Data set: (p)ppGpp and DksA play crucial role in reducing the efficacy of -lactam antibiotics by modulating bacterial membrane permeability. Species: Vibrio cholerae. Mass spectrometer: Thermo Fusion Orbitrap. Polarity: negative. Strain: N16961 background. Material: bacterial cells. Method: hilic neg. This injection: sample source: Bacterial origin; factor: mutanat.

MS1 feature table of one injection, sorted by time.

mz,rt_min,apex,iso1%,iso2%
375.2485,8.05,5.0e3,-,-
134.8945,8.08,3.6e4,-,-
352.8619,8.08,2.3e4,-,-
434.2663,8.08,2.3e4,-,-
368.8932,8.08,1.4e4,-,-
310.8513,8.08,1.1e4,-,-
241.2174,8.11,1.2e4,-,-
354.8593,8.11,1.2e4,-,-
375.2754,8.11,8.9e3,-,-
572.7770,8.11,6.7e3,-,-
154.9750,8.11,5.1e3,-,-
624.7457,8.11,4.8e3,-,-
450.8386,8.14,1.5e4,-,-
412.8829,8.14,9.4e3,-,-
387.2755,8.14,8.0e3,-,-
474.2217,8.14,7.5e3,-,-
312.8487,8.14,6.7e3,-,-
257.2399,8.14,6.3e3,-,-
135.8946,8.14,5.5e3,-,-
115.0035,8.17,1.3e4,-,-
154.0621,8.20,1.7e4,-,-
194.9059,8.20,5.0e3,-,-
220.7929,8.20,4.9e3,-,-
550.8136,8.23,8.0e3,-,-
265.1481,8.23,5.5e3,-,-
180.0877,8.23,5.2e3,-,-
376.9449,8.26,8.8e3,-,-
130.9572,8.26,4.7e3,-,-
194.9466,8.29,1.8e4,-,-
180.8399,8.29,1.1e4,-,-
108.9018,8.32,4.5e4,-,-
212.8741,8.32,9.9e3,-,-
96.9599,8.32,6.3e3,-,-
292.9239,8.32,5.9e3,-,-
326.1109,8.35,5.8e3,-,-
476.8627,8.35,5.2e3,-,-
136.9910,8.35,5.1e3,-,-
149.0607,8.38,1.9e4,-,-
131.0824,8.41,5.3e4,-,-
232.8374,8.41,7.3e3,-,-
339.2001,8.41,5.6e3,-,-
183.1026,8.44,7.1e3,-,-
604.7826,8.44,5.2e3,-,-
392.7970,8.44,5.2e3,-,-
530.8499,8.44,4.9e3,-,-
229.0597,8.47,8.1e3,-,-
442.8258,8.47,7.4e3,-,-
213.1860,8.47,6.6e3,-,-
236.9713,8.47,5.4e3,-,-
213.0857,8.47,4.7e3,-,-
370.8907,8.50,7.2e3,-,-
526.8342,8.50,6.0e3,-,-
143.0348,8.50,5.0e3,-,-
584.7928,8.50,4.7e3,-,-
227.1014,8.53,1.4e4,-,-
203.0569,8.53,8.1e3,-,-
246.0499,8.53,7.4e3,-,-
180.0877,8.53,6.3e3,-,-
191.1077,8.53,6.0e3,-,-
245.0546,8.53,5.6e3,-,-
514.8185,8.53,5.2e3,-,-
134.0358,8.53,5.1e3,-,-
243.0754,8.56,2.3e4,-,-
219.0309,8.56,1.4e4,-,-
428.7917,8.56,9.6e3,-,-
408.8283,8.56,9.5e3,-,-
111.0086,8.56,5.5e3,-,-
522.7795,8.56,4.7e3,-,-
388.8384,8.59,6.7e3,-,-
326.1879,8.59,5.5e3,-,-
173.1043,8.62,4.0e4,-,-
382.8864,8.62,5.4e3,-,-
248.8688,8.62,5.1e3,-,-
272.9135,8.64,6.0e3,-,-
236.8613,8.67,1.0e4,-,-
180.8399,8.67,9.9e3,-,-
246.8716,8.73,8.4e3,-,-
169.8746,8.73,8.1e3,-,-
588.7511,8.73,5.5e3,-,-
240.9164,8.73,5.0e3,-,-
229.0120,8.73,4.9e3,-,-
135.0310,8.76,5.3e3,-,-
526.7688,8.79,7.1e3,-,-
298.8806,8.79,5.5e3,-,-
187.0098,8.79,4.9e3,-,-
646.7933,8.82,8.3e3,-,-
404.8123,8.82,7.0e3,-,-
106.0409,8.85,2.4e4,-,-
506.8053,8.85,6.4e3,-,-
330.8797,8.88,9.2e3,-,-
444.8231,8.88,6.6e3,-,-
108.0209,8.88,5.5e3,-,-
85.0293,8.94,6.2e3,-,-
306.8353,8.97,7.4e3,-,-
384.7839,8.97,5.0e3,-,-
178.8429,9.00,1.5e4,-,-
548.8158,9.00,1.1e4,-,-
158.0821,9.00,6.1e3,-,-
588.7511,9.00,5.9e3,-,-
80.9166,9.00,5.1e3,-,-
134.8945,9.03,3.2e4,-,-
180.8398,9.03,9.7e3,-,-
224.7904,9.03,4.8e3,-,-
406.8098,9.06,4.9e3,-,-
566.7696,9.06,4.8e3,-,-
502.7243,9.06,4.7e3,-,-
108.0204,9.06,4.7e3,-,-
130.0508,9.09,5.9e3,-,-
115.0399,9.12,4.6e4,-,-
171.1026,9.12,3.5e4,-,-
165.0407,9.12,8.3e3,-,-
322.7441,9.12,6.2e3,-,-
172.0628,9.12,4.8e3,-,-
127.0011,9.15,4.6e4,-,-
134.0470,9.15,2.8e4,-,-
165.0192,9.15,2.4e4,-,-
334.8384,9.18,1.1e4,-,-
490.7740,9.18,6.1e3,-,-
372.8312,9.18,5.2e3,-,-
346.8460,9.21,6.5e3,-,-
151.0400,9.21,6.1e3,-,-
136.9226,9.21,5.6e3,-,-
132.0566,9.21,5.5e3,-,-
662.7672,9.21,5.0e3,-,-
428.8568,9.26,7.9e3,-,-
460.7973,9.26,5.5e3,-,-
600.7013,9.32,6.3e3,-,-
80.9166,9.32,5.6e3,-,-
215.0328,9.32,5.1e3,-,-
278.9866,9.35,5.1e3,-,-
638.7232,9.35,4.9e3,-,-
474.9408,9.35,4.9e3,-,-
270.2158,9.38,5.7e3,-,-
320.8042,9.41,4.9e3,-,-
240.7982,9.41,4.8e3,-,-
134.0471,9.44,3.8e4,-,-
572.8604,9.44,9.2e3,-,-
180.8400,9.44,8.8e3,-,-
416.8413,9.44,7.0e3,-,-
123.0086,9.44,5.6e3,-,-
140.0352,9.44,5.5e3,-,-
382.8864,9.44,4.8e3,-,-
98.9667,9.47,5.3e4,-,-
372.8126,9.47,7.4e3,-,-
78.9187,9.47,6.4e3,-,-
113.0606,9.47,5.4e3,-,-
348.7861,9.47,4.8e3,-,-
135.0310,9.50,5.1e3,-,-
410.8264,9.50,4.8e3,-,-
325.1845,9.53,2.3e4,-,-
170.9021,9.53,1.1e4,-,-
151.0611,9.53,1.0e4,-,-
123.9019,9.53,1.0e4,-,-
435.2697,9.53,6.3e3,-,-
326.1108,9.53,5.5e3,-,-
378.9044,9.59,6.6e3,-,-
171.1026,9.62,3.7e4,-,-
128.9594,9.62,6.7e3,-,-
352.9971,9.62,5.8e3,-,-
564.7066,9.62,5.2e3,-,-
311.1689,9.65,3.1e4,-,-
135.0309,9.65,5.9e3,-,-
132.0202,9.68,5.1e3,-,-
556.8865,9.71,5.8e3,-,-
320.7469,9.71,5.1e3,-,-
147.0298,9.71,4.8e3,-,-
172.1059,9.77,5.0e3,-,-
526.8341,9.77,4.9e3,-,-
136.9414,9.83,5.0e3,-,-
236.9713,9.85,5.2e3,-,-
664.7647,9.85,5.1e3,-,-
144.0746,9.85,4.7e3,-,-
157.0869,9.88,3.7e4,-,-
93.0092,9.88,6.7e3,-,-
220.7929,9.88,4.9e3,-,-
157.1233,9.91,3.0e4,-,-
622.7491,9.91,6.1e3,-,-
134.9444,9.91,5.3e3,-,-
568.7665,9.91,4.9e3,-,-
380.8895,9.94,6.2e3,-,-
215.0099,9.97,7.5e3,-,-
522.7793,10.03,4.8e3,-,-
115.0399,10.06,4.1e4,-,-
282.2522,10.06,9.3e3,-,-
420.7213,10.06,6.0e3,-,-
410.7685,10.06,4.9e3,-,-
426.7939,10.09,7.9e3,-,-
180.8400,10.12,9.6e3,-,-
102.9566,10.12,5.8e3,-,-
112.0402,10.12,5.0e3,-,-
338.8935,10.15,5.5e3,-,-
297.1532,10.21,1.5e4,-,-
135.0310,10.21,6.9e3,-,-
312.1722,10.21,6.8e3,-,-
344.8487,10.24,9.1e3,-,-
444.8232,10.24,6.9e3,-,-
400.7578,10.24,5.9e3,-,-
140.0352,10.24,5.8e3,-,-
624.7462,10.24,5.4e3,-,-
134.8650,10.27,5.2e3,-,-
588.7511,10.30,6.0e3,-,-
458.9096,10.30,5.1e3,-,-
210.9316,10.30,4.8e3,-,-
120.9276,10.33,5.1e3,-,-
155.0461,10.33,4.7e3,-,-
294.9032,10.36,4.9e4,-,-
115.0399,10.36,3.9e4,-,-
530.8499,10.39,5.2e3,-,-
378.8647,10.39,5.1e3,-,-
83.0249,10.41,3.2e4,-,-
426.8008,10.41,5.3e3,-,-
180.8398,10.44,6.0e3,-,-
272.9135,10.44,5.1e3,-,-
132.0566,10.47,6.4e3,-,-
135.0311,10.50,5.9e3,-,-
514.8184,10.50,5.3e3,-,-
522.7794,10.50,5.3e3,-,-
234.9759,10.53,1.2e4,-,-
117.9547,10.53,5.6e3,-,-
112.8969,10.53,5.0e3,-,-
130.9571,10.56,5.3e3,-,-
466.8702,10.59,1.0e4,-,-
125.8998,10.59,4.7e3,-,-
588.8345,10.62,9.4e3,-,-
127.0011,10.65,3.7e4,-,-
470.7898,10.65,6.3e3,-,-
115.0399,10.68,3.9e4,-,-
171.1026,10.68,3.6e4,-,-
134.0471,10.68,3.2e4,-,-
180.8399,10.68,8.2e3,-,-
162.9398,10.68,6.1e3,-,-
161.9445,10.68,5.8e3,-,-
124.0515,10.68,4.7e3,-,-
532.8419,10.71,5.4e3,-,-
119.9468,10.71,4.8e3,-,-
408.7710,10.74,6.6e3,-,-
566.7694,10.74,4.9e3,-,-
128.0352,10.80,1.7e4,-,-
452.8364,10.80,8.4e3,-,-
274.8542,10.80,4.7e3,-,-
432.8154,10.89,8.4e3,-,-
582.7345,10.89,5.0e3,-,-
304.8562,10.92,5.6e3,-,-
90.9357,10.95,6.4e3,-,-
372.8311,10.95,5.7e3,-,-
202.9604,10.95,4.7e3,-,-
134.0358,11.01,5.3e3,-,-
120.0565,11.01,4.9e3,-,-
272.8381,11.03,7.6e3,-,-
662.7671,11.03,5.8e3,-,-
338.8934,11.03,5.5e3,-,-
474.8833,11.06,1.2e4,-,-
157.0514,11.06,6.6e3,-,-
648.7908,11.06,5.3e3,-,-
127.0011,11.09,3.7e4,-,-
248.8115,11.09,9.4e3,-,-
136.9414,11.09,5.1e3,-,-
402.7556,11.09,4.7e3,-,-
213.1496,11.12,7.4e3,-,-
135.0310,11.12,5.9e3,-,-
177.0920,11.12,5.0e3,-,-
215.0328,11.12,4.9e3,-,-
83.0249,11.15,3.3e4,-,-
368.8358,11.18,3.0e4,-,-
119.0249,11.18,6.0e3,-,-
320.7469,11.21,5.1e3,-,-
131.0348,11.24,7.8e3,-,-
492.8554,11.24,5.0e3,-,-
148.0515,11.27,5.6e3,-,-
111.0450,11.27,4.7e3,-,-
269.2124,11.30,2.5e4,-,-
180.8400,11.30,8.2e3,-,-
82.0296,11.30,5.1e3,-,-
530.8499,11.30,4.7e3,-,-
280.8876,11.33,7.3e3,-,-
336.7782,11.33,5.0e3,-,-
378.8647,11.36,5.6e3,-,-
135.8946,11.36,5.1e3,-,-
120.9276,11.36,5.1e3,-,-
108.0206,11.36,4.7e3,-,-
98.9667,11.42,5.3e4,-,-
468.7922,11.42,7.8e3,-,-
127.0011,11.45,3.6e4,-,-
83.0249,11.48,3.8e4,-,-
352.2132,11.48,5.0e3,-,-
376.9449,11.51,4.9e3,-,-
135.0310,11.54,5.6e3,-,-
272.9697,11.54,5.2e3,-,-
436.7527,11.54,5.1e3,-,-
326.1879,11.57,5.1e3,-,-
532.8420,11.57,4.9e3,-,-
435.2696,11.60,6.2e3,-,-
159.9922,11.63,5.8e3,-,-
223.0824,11.66,8.0e3,-,-
338.7755,11.69,6.2e3,-,-
348.7862,11.69,5.7e3,-,-
164.0208,11.69,5.1e3,-,-
376.9638,11.69,4.8e3,-,-
432.8728,11.72,8.1e3,-,-
134.0358,11.75,6.0e3,-,-
127.0011,11.78,3.6e4,-,-
116.9723,11.81,5.3e4,-,-
135.0310,11.81,5.9e3,-,-
506.7479,11.81,5.8e3,-,-
110.8988,11.86,4.0e4,-,-
542.7428,11.92,8.4e3,-,-
352.8677,11.92,5.2e3,-,-
484.8419,11.98,7.3e3,-,-
352.9193,11.98,4.9e3,-,-
171.1026,12.01,3.5e4,-,-
127.0011,12.01,3.3e4,-,-
185.1547,12.07,6.8e3,-,-
129.0556,12.10,3.7e4,-,-
167.0713,12.13,5.2e3,-,-
418.7240,12.16,5.4e3,-,-
426.8007,12.16,4.8e3,-,-
492.8368,12.19,6.8e3,-,-
125.8998,12.19,5.0e3,-,-
476.8627,12.19,5.0e3,-,-
75.0086,12.22,3.4e4,-,-
248.8688,12.25,4.9e3,-,-
468.8105,12.28,1.2e4,-,-
151.0511,12.28,5.1e3,-,-
372.8311,12.31,6.1e3,-,-
530.8500,12.31,5.4e3,-,-
228.0082,12.31,5.2e3,-,-
139.0512,12.31,5.0e3,-,-
116.9723,12.34,5.0e4,-,-
107.0249,12.34,7.8e3,-,-
121.0391,12.34,7.0e3,-,-
136.0515,12.34,5.9e3,-,-
123.0198,12.34,5.4e3,-,-
127.0011,12.37,3.4e4,-,-
210.9316,12.37,5.6e3,-,-
296.9013,12.40,1.2e4,-,-
135.0310,12.40,6.6e3,-,-
336.7782,12.43,5.0e3,-,-
272.9135,12.46,5.6e3,-,-
426.8006,12.46,5.5e3,-,-
640.7200,12.46,5.0e3,-,-
115.0399,12.49,4.1e4,-,-
257.2399,12.49,5.2e3,-,-
518.6985,12.51,5.0e3,-,-
127.0011,12.54,3.4e4,-,-
129.0555,12.54,3.4e4,-,-
116.9723,12.57,5.2e4,-,-
171.8742,12.57,6.6e3,-,-
157.0516,12.57,5.1e3,-,-
326.1108,12.60,6.3e3,-,-
468.8678,12.60,6.0e3,-,-
378.8647,12.60,4.7e3,-,-
564.7899,12.63,1.1e4,-,-
238.8011,12.63,7.0e3,-,-
444.8232,12.63,6.5e3,-,-
236.9714,12.63,5.9e3,-,-
532.8420,12.63,5.4e3,-,-
566.7694,12.63,4.9e3,-,-
115.0399,12.66,3.9e4,-,-
221.0667,12.66,6.8e3,-,-
414.8503,12.66,4.9e3,-,-
122.0358,12.72,7.1e3,-,-
158.0902,12.75,4.8e3,-,-
215.0328,12.78,4.7e3,-,-
392.8803,12.84,2.8e4,-,-
530.8499,12.84,5.9e3,-,-
670.8376,12.84,5.6e3,-,-
556.8863,12.84,4.7e3,-,-
98.9667,12.87,4.9e4,-,-
375.2754,12.87,5.8e3,-,-
134.0471,12.90,3.4e4,-,-
146.0457,12.90,5.3e3,-,-
157.0869,12.93,4.0e4,-,-
132.9818,13.05,1.2e4,-,-
388.9129,13.08,7.8e3,-,-
163.0763,13.08,4.7e3,-,-
624.7464,13.11,6.2e3,-,-
482.8442,13.14,1.0e4,-,-
162.9398,13.14,5.2e3,-,-
116.9723,13.16,5.3e4,-,-
133.0141,13.16,2.3e4,-,-
228.0082,13.16,4.9e3,-,-
108.0202,13.16,4.9e3,-,-
155.0461,13.19,5.1e3,-,-
394.8595,13.22,1.4e4,-,-
144.0746,13.22,4.8e3,-,-
115.0399,13.25,4.3e4,8,-
180.8400,13.25,7.8e3,-,-
82.0296,13.25,5.4e3,-,-
416.8479,13.32,4.7e3,-,-
134.8945,13.35,3.0e4,-,-
111.0450,13.38,4.7e3,-,-
265.1481,13.44,4.8e3,-,-
98.9667,13.47,5.2e4,-,-
490.8574,13.49,1.3e4,-,-
372.8312,13.49,5.2e3,-,-
664.7644,13.52,5.5e3,-,-
566.7692,13.52,5.2e3,-,-
270.2157,13.52,5.1e3,-,-
187.0098,13.64,6.2e3,-,-
330.8981,13.64,4.9e3,-,-
